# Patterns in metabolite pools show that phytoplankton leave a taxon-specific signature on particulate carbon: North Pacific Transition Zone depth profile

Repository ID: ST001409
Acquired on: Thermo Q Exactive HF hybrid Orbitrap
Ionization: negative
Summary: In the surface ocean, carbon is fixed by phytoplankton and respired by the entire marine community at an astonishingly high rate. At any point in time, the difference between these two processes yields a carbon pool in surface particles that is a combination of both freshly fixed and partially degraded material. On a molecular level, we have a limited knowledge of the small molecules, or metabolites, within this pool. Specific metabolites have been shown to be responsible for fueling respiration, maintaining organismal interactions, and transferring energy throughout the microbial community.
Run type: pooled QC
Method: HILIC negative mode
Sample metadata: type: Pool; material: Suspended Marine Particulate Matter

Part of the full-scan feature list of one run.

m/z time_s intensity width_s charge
96.977 883 2.3e6 28 -
294.891 883 1.2e6 17 -
176.997 884 1.3e6 9 -
620.851 884 1.3e6 16 -
114.935 885 1.0e6 90 -
61.001 887 1.0e6 11 -
97.030 887 7.0e5 28 -
96.714 891 1.4e6 6 -
97.010 891 1.0e6 7 -
60.983 891 8.9e5 9 -
60.870 891 5.9e5 13 -
106.040 894 3.2e6 4 -
109.040 894 1.0e6 13 -
116.934 895 6.1e5 51 -
96.714 896 1.3e6 9 -
61.017 901 8.0e5 20 -
60.870 901 7.6e5 12 -
96.942 901 1.4e6 11 -
96.908 901 1.3e6 11 -
60.967 901 1.0e6 6 -
337.907 901 7.6e5 196 -
216.909 903 1.8e6 47 -
60.983 908 1.2e6 16 -
106.040 910 2.5e6 6 -
61.001 910 1.1e6 45 -
60.870 910 7.3e5 11 -
107.035 911 1.3e6 7 -
125.899 913 6.9e5 129 -
60.008 914 2.7e6 45 -
103.998 914 2.2e6 21 -
216.897 915 2.4e6 56 -
118.941 915 5.7e5 50 -
60.870 919 7.4e5 12 -
106.040 922 2.9e6 4 -
83.024 922 8.4e5 5 -
60.983 924 1.1e6 20 -
136.939 925 2.9e6 67 -
60.967 930 1.2e6 6 -
346.873 935 5.5e5 53 -
60.983 936 1.0e6 8 -
123.901 937 1.6e6 28 -
61.001 940 1.1e6 48 -
132.056 941 7.5e5 7 -
60.870 941 7.5e5 20 -
106.040 944 3.9e6 7 1
107.035 944 1.6e6 6 -
109.040 944 1.1e6 7 -
83.024 944 6.5e5 8 -
91.029 944 5.9e5 6 -
60.983 952 1.1e6 16 -
88.987 953 7.9e5 18 -
98.955 960 3.5e6 9 -
60.008 960 2.1e6 59 -
74.993 963 2.3e6 54 -
114.935 963 8.2e5 9 -
60.870 966 5.6e5 7 -
107.035 967 1.0e6 9 -
106.040 968 2.8e6 9 1
132.056 968 7.0e5 8 -
60.983 969 1.1e6 8 -
145.051 970 5.5e5 7 -
83.024 971 7.9e5 14 -
114.935 975 8.3e5 6 -
60.870 976 6.2e5 12 -
61.002 980 5.9e5 6 -
60.967 983 1.1e6 14 -
60.870 983 6.6e5 12 -
145.051 983 5.5e5 4 -
61.017 988 1.1e6 10 -
114.935 991 8.0e5 21 -
60.983 992 1.0e6 27 -
60.008 994 2.0e6 17 -
166.054 994 8.0e5 379 -
106.040 998 2.0e6 5 -
116.928 999 1.4e6 45 -
114.935 1000 7.1e5 5 -
60.983 1002 1.0e6 6 -
60.870 1002 5.7e5 10 -
132.056 1003 5.8e5 13 -
106.040 1004 3.3e6 6 1
107.035 1004 1.1e6 10 -
83.024 1004 8.7e5 11 -
61.017 1008 1.0e6 9 -
194.927 1010 7.2e6 4 -
107.035 1010 8.6e5 6 -
114.935 1011 9.1e5 13 -
60.967 1012 1.3e6 8 -
116.928 1015 1.3e6 8 -
98.966 1018 6.3e6 5 -
60.008 1018 2.0e6 19 -
60.983 1021 1.0e6 14 -
60.967 1024 1.0e6 7 -
60.008 1026 2.4e6 68 -
80.964 1026 1.5e6 42 -
123.901 1026 1.4e6 16 -
106.040 1031 3.3e6 15 1
107.035 1031 1.1e6 15 -
60.983 1033 1.0e6 5 -
346.873 1035 5.5e5 36 -
98.966 1038 5.7e6 27 -
60.983 1038 9.3e5 12 -
60.870 1041 6.6e5 11 -
125.899 1041 5.7e5 47 -
106.040 1043 3.1e6 4 -
107.035 1043 1.2e6 4 -
132.056 1043 6.7e5 3 -
60.967 1046 1.1e6 12 -
123.901 1048 1.4e6 17 -
74.993 1048 2.7e6 72 -
60.983 1048 1.1e6 13 -
60.870 1055 6.6e5 8 -
98.966 1057 4.8e6 36 -
114.935 1057 8.7e5 42 -
61.017 1058 5.6e5 7 -
116.927 1060 7.1e5 4 -
74.993 1061 2.6e6 14 -
60.967 1061 1.3e6 5 -
173.104 1061 6.8e5 20 -
60.983 1063 1.1e6 14 -
114.935 1065 7.5e5 11 -
134.894 1067 6.3e5 10 -
116.928 1068 4.9e6 11 -
60.983 1068 1.1e6 12 -
99.925 1068 8.3e5 10 -
143.915 1068 6.2e5 14 -
117.928 1068 6.0e5 12 -
74.993 1070 2.6e6 24 -
83.024 1071 1.0e6 6 -
107.035 1072 1.2e6 8 -
109.040 1072 1.0e6 7 -
106.040 1083 3.4e6 5 1
107.035 1083 1.1e6 6 -
114.935 1084 9.0e5 18 -
83.024 1084 8.4e5 6 -
60.870 1088 6.3e5 26 -
60.983 1089 1.2e6 6 -
60.983 1092 9.1e5 6 -
61.002 1092 6.9e5 4 -
90.970 1098 1.2e6 217 -
60.967 1099 1.1e6 3 -
61.017 1100 9.2e5 16 -
125.899 1100 5.7e5 44 -
60.870 1104 8.4e5 13 -
74.993 1105 2.5e6 20 -
60.967 1105 1.3e6 12 -
60.983 1105 9.8e5 11 -
61.002 1106 5.5e5 6 -
109.040 1110 1.0e6 15 -
60.983 1114 1.1e6 10 -
107.035 1114 1.3e6 4 -
60.870 1115 6.3e5 8 -
61.001 1116 8.5e5 3 -
61.115 1118 8.6e5 8 -
60.870 1118 8.4e5 4 -
83.024 1121 1.3e6 6 -
60.983 1124 1.1e6 18 -
125.899 1127 5.9e5 28 -
114.935 1128 9.1e5 115 -
61.017 1128 8.0e5 5 -
60.983 1138 1.1e6 15 -
61.017 1141 7.3e5 6 -
60.983 1143 1.1e6 7 -
83.024 1144 1.4e6 4 -
109.040 1144 1.1e6 18 -
68.013 1144 7.5e5 4 -
60.967 1144 6.5e5 6 -
60.983 1151 1.1e6 7 -
96.959 1155 5.9e6 12 -
61.017 1157 1.4e6 9 -
60.967 1158 1.8e6 9 -
106.040 1160 6.2e6 4 1
83.024 1160 2.3e6 4 -
107.035 1160 2.0e6 4 -
145.051 1160 1.1e6 4 -
91.029 1160 1.0e6 5 -
68.013 1160 9.9e5 6 -
132.056 1160 9.5e5 4 -
92.024 1160 9.0e5 4 -
136.051 1160 7.7e5 4 -
148.051 1160 7.0e5 4 -
107.024 1160 6.8e5 5 -
122.035 1160 6.5e5 4 -
120.056 1160 5.8e5 4 -
82.029 1160 5.7e5 7 -
134.035 1160 5.6e5 4 -
90.970 1162 1.2e6 31 -
125.899 1164 5.5e5 54 -
60.870 1164 7.1e5 9 -
60.008 1171 2.4e6 87 -
123.901 1175 1.2e6 9 -
96.959 1177 3.8e6 22 -
60.967 1178 1.4e6 11 -
61.017 1178 1.3e6 11 -
123.901 1178 1.2e6 134 -
83.024 1180 9.3e5 11 -
61.017 1182 7.3e5 24 -
132.984 1187 6.6e5 107 -
74.993 1188 2.9e6 99 -
60.967 1189 1.1e6 5 -
60.983 1196 1.1e6 15 -
60.870 1196 6.8e5 16 -
61.001 1198 1.3e6 114 -
106.040 1204 3.4e6 22 -
107.035 1204 1.3e6 21 -
109.040 1204 1.1e6 22 -
83.024 1204 1.1e6 19 -
91.029 1204 5.7e5 19 -
60.967 1207 1.5e6 6 -
60.983 1207 1.2e6 7 -
61.017 1207 1.1e6 7 -
90.970 1208 1.3e6 40 -
61.115 1213 8.4e5 53 -
74.993 1213 3.0e6 16 -
114.935 1213 8.4e5 113 -
60.008 1214 2.3e6 38 -
132.056 1214 8.3e5 5 -
94.980 1218 6.9e5 363 -
60.983 1220 1.3e6 14 -
98.966 1225 3.5e6 85 -
96.959 1227 3.0e6 8 -
132.984 1230 7.6e5 92 -
60.983 1231 1.1e6 6 -
90.970 1232 1.2e6 26 -
60.008 1233 2.2e6 41 1
96.959 1238 2.8e6 6 -
145.051 1238 7.2e5 11 -
60.967 1239 1.4e6 10 -
60.870 1239 7.1e5 18 -
61.017 1240 1.1e6 7 -
60.983 1244 1.3e6 11 -
61.002 1244 7.7e5 6 -
96.959 1251 2.7e6 7 -
60.870 1253 8.3e5 11 -
74.993 1255 2.9e6 30 -
60.983 1255 1.2e6 6 -
107.035 1257 1.9e6 4 -
109.040 1257 1.7e6 14 -
61.002 1257 6.0e5 5 -
61.017 1261 1.1e6 5 -
145.051 1261 5.9e5 10 -
96.959 1263 3.0e6 8 -
68.013 1263 8.4e5 14 -
60.870 1263 6.9e5 8 -
65.013 1263 5.6e5 6 -
98.966 1264 2.7e6 13 -
60.983 1266 1.0e6 6 -
96.959 1269 2.7e6 5 -
96.959 1273 2.7e6 11 -
60.967 1275 1.5e6 19 -
61.017 1275 1.1e6 5 -
90.970 1282 1.2e6 41 -
96.959 1283 2.7e6 6 -
60.983 1284 1.0e6 21 -
61.018 1285 6.2e5 10 -
60.870 1287 7.6e5 10 -
98.966 1297 3.2e6 39 -
62.996 1298 7.4e6 420 -
60.983 1300 1.0e6 10 -
107.035 1300 2.4e6 6 -
132.056 1300 1.2e6 6 -
145.051 1300 1.1e6 4 -
68.013 1300 8.4e5 4 -
122.035 1300 8.4e5 4 -
148.051 1300 7.8e5 6 -
92.024 1300 7.3e5 8 -
136.051 1300 6.9e5 6 -
94.980 1300 6.7e5 76 -
134.035 1300 6.5e5 6 -
131.036 1300 6.5e5 7 -
107.024 1300 5.7e5 4 -
175.062 1300 5.4e5 9 -
140.965 1303 1.1e6 10 -
180.958 1307 1.5e6 10 1
246.930 1307 1.5e6 10 1
312.903 1307 6.7e5 10 -
286.923 1308 5.7e5 9 -
336.889 1309 7.8e5 10 2
356.886 1310 1.2e6 11 -
60.870 1310 7.7e5 5 -
61.995 1310 1.0e7 432 -
418.868 1310 6.9e5 10 -
283.907 1310 5.8e5 12 -
60.992 1311 7.2e8 646 1
462.850 1311 5.8e5 5 -
230.936 1312 1.1e6 12 -
303.903 1312 9.8e5 12 -
286.891 1313 2.1e6 10 -
74.961 1313 1.6e6 12 -
60.983 1313 1.1e6 12 -
202.952 1314 3.6e6 11 -
440.887 1314 3.2e6 10 1
246.898 1314 2.1e6 12 -
352.863 1314 1.7e6 12 -
250.940 1314 1.2e6 11 -
526.844 1314 1.0e6 7 -
458.828 1314 8.2e5 10 -
220.919 1314 7.9e5 11 -
758.752 1314 6.5e5 8 -
504.861 1314 6.1e5 9 -
162.959 1315 7.8e7 11 1
188.939 1315 2.9e7 12 1
166.957 1315 1.9e7 13 1
122.967 1315 1.5e7 13 1
184.968 1315 9.6e6 12 -
312.915 1315 4.7e6 9 -
206.950 1315 4.6e6 10 -
378.887 1315 3.5e6 9 -
401.370 1315 3.0e6 8 -
180.926 1315 2.6e6 12 -
140.977 1315 2.5e6 9 -
579.810 1315 2.4e6 8 -
182.923 1315 9.7e5 11 -
707.771 1315 7.4e5 6 1
228.932 1316 7.1e7 11 1
80.011 1316 8.0e6 12 1
84.990 1316 4.0e6 11 -
495.840 1316 9.9e5 11 -
124.001 1316 8.5e5 12 -
325.904 1316 7.0e5 6 -
400.869 1317 7.8e7 9 1
294.904 1317 5.3e7 11 1
334.897 1317 5.0e7 10 1
347.886 1317 3.7e7 8 1
100.985 1317 3.3e7 12 -
367.883 1317 3.2e7 8 -
268.925 1317 2.5e7 10 1
144.975 1317 2.3e7 9 -
612.798 1317 1.9e7 8 1
440.861 1317 1.7e7 9 1
506.833 1317 1.7e7 9 1
824.727 1317 9.5e6 7 -
272.922 1317 8.5e6 11 -
484.851 1317 8.3e6 9 -
546.826 1317 7.1e6 10 -
718.763 1317 6.4e6 6 -
190.955 1317 6.4e6 11 -
559.815 1317 6.4e6 6 -
256.927 1317 5.4e6 11 -
665.781 1317 5.2e6 6 1
296.920 1317 4.9e6 10 1
60.008 1317 4.4e6 14 -
314.901 1317 3.9e6 9 -
362.892 1317 3.8e6 10 -
389.878 1317 3.5e6 7 -
356.905 1317 3.4e6 10 -
453.851 1317 3.3e6 7 -
348.388 1317 3.3e6 7 2
685.776 1317 3.2e6 5 1
96.987 1317 3.0e6 12 -
368.384 1317 2.9e6 6 -
402.885 1317 2.8e6 9 -
632.793 1317 2.6e6 6 1
468.856 1317 2.5e6 9 -
150.962 1317 2.2e6 13 -
431.869 1317 2.2e6 8 -
590.816 1317 1.9e6 9 -
652.790 1317 1.7e6 9 -
473.861 1317 1.3e6 7 -
295.406 1317 1.2e6 8 -
392.856 1317 1.2e6 11 -
546.852 1317 1.1e6 6 -
601.806 1317 1.1e6 5 -
683.441 1317 1.1e6 4 -
100.001 1317 9.7e5 8 -
118.951 1317 9.1e5 10 -
205.966 1317 8.8e5 5 -
508.850 1317 8.3e5 9 -
663.807 1317 7.9e5 6 -
288.888 1317 7.5e5 11 -
599.834 1317 6.7e5 6 -
719.265 1317 6.7e5 5 -
524.870 1317 6.4e5 8 -
877.710 1317 6.3e5 4 -
451.878 1317 5.7e5 7 -
736.799 1317 5.7e5 5 -
271.938 1318 7.0e5 5 -
165.973 1318 6.6e5 7 -
106.040 1318 6.4e7 3 -
107.035 1318 2.0e7 3 -
145.051 1318 7.8e6 3 -
148.051 1318 6.9e6 3 -
132.056 1318 5.1e6 4 -
163.062 1318 4.7e6 3 -
105.045 1318 4.0e6 3 -
120.056 1318 3.8e6 3 -
150.067 1318 3.7e6 3 -
121.051 1318 3.5e6 3 -
123.055 1318 3.1e6 4 -
175.062 1318 3.0e6 5 -
133.051 1318 3.0e6 3 -
82.040 1318 3.0e6 3 -
123.019 1318 2.4e6 3 -
162.067 1318 2.3e6 5 -
157.051 1318 2.2e6 4 -
159.067 1318 2.1e6 4 -
121.027 1318 8.2e5 4 -
